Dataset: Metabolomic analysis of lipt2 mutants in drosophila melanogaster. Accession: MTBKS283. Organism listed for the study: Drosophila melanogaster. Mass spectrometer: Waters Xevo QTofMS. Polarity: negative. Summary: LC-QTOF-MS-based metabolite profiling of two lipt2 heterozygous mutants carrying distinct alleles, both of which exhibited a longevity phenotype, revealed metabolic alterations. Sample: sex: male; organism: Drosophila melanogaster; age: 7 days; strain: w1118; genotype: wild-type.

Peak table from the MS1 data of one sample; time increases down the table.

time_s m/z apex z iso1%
276 182.981 6.1e0 - -
277 142.019 1.5e1 - -
278 73.037 2.0e0 - -
280 133.014 6.1e0 - -
280 158.986 8.1e0 - -
280 204.124 3.0e0 - -
281 87.045 8.1e0 - -
282 242.023 8.1e0 - -
282 179.056 3.0e0 - -
283 184.066 5.1e0 - -
283 118.922 5.1e0 - -
283 264.010 3.0e0 - -
284 101.020 4.1e0 - -
284 143.332 2.0e0 - -
287 298.999 6.1e0 - -
290 105.019 8.1e0 - -
290 60.020 6.3e0 - -
291 188.976 1.1e1 - -
291 116.972 5.1e0 - -
291 91.004 5.1e0 - -
292 362.048 9.1e0 - -
293 128.000 3.0e0 - -
294 133.013 9.1e0 - -
294 73.029 8.1e0 - -
294 99.008 5.1e0 - -
294 121.020 3.0e0 - -
295 168.838 1.3e1 - -
295 72.945 7.1e0 - -
295 223.012 6.8e0 - -
295 424.929 6.1e0 - -
296 201.025 1.0e1 - -
296 129.049 3.0e0 - -
297 87.044 8.1e0 - -
297 143.021 4.1e0 - -
298 128.962 8.1e0 - -
298 114.055 4.1e0 - -
299 256.066 3.0e0 - -
300 116.972 7.1e0 - -
301 297.065 1.4e1 - -
301 244.972 6.1e0 - -
